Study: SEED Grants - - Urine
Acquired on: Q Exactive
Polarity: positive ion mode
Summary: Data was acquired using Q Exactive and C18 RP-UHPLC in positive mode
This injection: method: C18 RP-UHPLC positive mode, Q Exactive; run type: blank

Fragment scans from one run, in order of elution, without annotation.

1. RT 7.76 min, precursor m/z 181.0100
          m/z    norm. int.
      56.9652             3
      57.9352             4
      95.0489             2
      98.9613             8
     105.0335            56
     106.0369             9
     111.9683             4
     112.9667             5
     116.9719           100
     129.9791             2
     130.9770             2
     135.0075             3
     135.0554             4
     138.0663             2
     139.9878            43
     140.9966             2
     148.9620             4
     158.9723             3

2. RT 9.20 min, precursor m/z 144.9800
          m/z    norm. int.
      62.9294            17
     103.9555            11
     121.9661           100
     144.9821             5

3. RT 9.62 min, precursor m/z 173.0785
          m/z    norm. int.
      59.0605             7
      68.9890             5
      79.8946             5
      83.0190             7
     120.9123             6
     173.0788           100

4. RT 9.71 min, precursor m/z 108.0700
          m/z    norm. int.
      66.0342            24
      67.0295             8
      67.0420            27
      68.0498            12
      80.0496            10
      81.0575            11
      93.0446            10
     108.0683           100

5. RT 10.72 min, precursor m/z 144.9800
          m/z    norm. int.
      62.9294            17
     103.9555            10
     121.9661           100
     144.9821             7

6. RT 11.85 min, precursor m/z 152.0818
          m/z    norm. int.
      78.9988             6
      88.0042           100
      89.0019            24
      97.0095            24
      98.0072             6
     100.0140            14
     111.0201            22
     112.0178             5
     115.9639            20
     116.9721             3
     117.9593             5
     133.9744            12
     135.9699             3
     138.9799             8

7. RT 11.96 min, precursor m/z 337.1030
          m/z    norm. int.
      84.9597             8
     136.1462             4
     160.9642             5
     178.9458             4
     218.8690             5
     232.9282            20
     250.9385            17
     272.8664             6
     273.8446             5
     290.8754             8
     295.0945             5
     337.1042           100

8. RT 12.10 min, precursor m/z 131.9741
          m/z    norm. int.
      56.9652            14
      59.0025             2
      61.0400            10
      68.0078            19
      72.9373            28
      77.0129            58
      77.9988             3
      78.9988             2
      79.0180             5
      86.0181            11
      87.0041            34
      88.0042           100
      88.0230            13
      89.0019            46
      89.0228             3
      90.9476             9
      97.0095            44
      98.0071            20
      99.0135             6
     100.0143             3
     100.0285             4
     108.9582             2
     113.9636            31
     114.9656             5
     115.9639            25
     116.9720             4
     117.9594             9
     131.9741            16

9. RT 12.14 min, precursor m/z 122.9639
          m/z    norm. int.
      56.9652            29
      70.0128            14
      79.0180           100
      88.0231            49

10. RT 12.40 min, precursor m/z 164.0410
          m/z    norm. int.
      55.9349             4
      56.9653             4
      61.0400             7
      72.9374             3
      80.9452             4
      84.9597            69
      90.9477             6
      93.9595             3
      98.9865            11
     102.9703            19
     105.0331             8
     113.9638             4
     116.9523             6
     116.9662            14
     116.9972            18
     118.9675            16
     119.9750            13
     120.9807            11
     131.9741             4
     132.9690             3
     134.9623             4
     135.0076            31
     135.9701             4
     136.9857             4
     138.9807             3
     139.0293             9
     139.9821            28
     140.0295             6
     140.9724             6
     140.9822             6
     141.0249           100
     141.9782             5
     144.9921             4
     153.0183             6
     164.0411            39

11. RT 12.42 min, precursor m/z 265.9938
          m/z    norm. int.
      84.9597            15
      90.9478            17
      90.9716             4
     102.9699             2
     104.9508             5
     106.9666             3
     108.9581             3
     116.9970             2
     124.9767             4
     130.0499             3
     131.9618             3
     134.9619            17
     135.0076             4
     144.9917            18
     148.9884            14
     149.9725            11
     152.9718             3
     159.9569             4
     163.0025            56
     164.0068             3
     166.9991             5
     177.9670           100
     181.0127             4
     191.9936            14
     194.9935            11
     195.9778            37
     205.0245             5
     209.0094             3
     210.0047            44
     220.9731             3
     224.9277            11
     226.8943             3
     237.9077             3
     238.8701             3
     238.9532             3
     242.8900             3

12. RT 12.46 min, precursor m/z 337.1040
          m/z    norm. int.
     116.9746             6
     122.9251             2
     132.9696            18
     134.9850             2
     150.9802             8
     160.9645            19
     168.9457             2
     173.9725             2
     178.9747            21
     197.8905             2
     208.8828             2
     224.9017            39
     225.8859             4
     240.8961             2
     240.9207             2
     243.8763             4
     249.8965            15
     251.8878             3
     252.8964            16
     253.8801             9
     265.9152             7
     266.9221             8
     267.8813             2
     267.9064            13
     268.8722             7
     277.8925             8
     286.8825             6
     291.9191             2
     292.9022             2
     294.8957             2
     295.9027            10
     299.8568             2
     309.9271             8
     313.0834             2
     320.8968             3
     337.1042           100

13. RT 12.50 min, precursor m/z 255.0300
          m/z    norm. int.
      61.0400             8
      64.0692             4
      76.9648             4
      98.9866            34
     108.9204             4
     116.9971            48
     134.9633            21
     135.0076            36
     141.9593             7
     152.9738            77
     159.0191            43
     169.9312             6
     170.9427            19
     170.9849            48
     177.0295           100
     183.9122             7
     194.9952            34
     203.9394             7
     212.9383             8
     213.0068            16
     213.9226            54
     226.9559             4
     227.9482             4
     231.9330            17
     236.9393             7
     241.8458             4
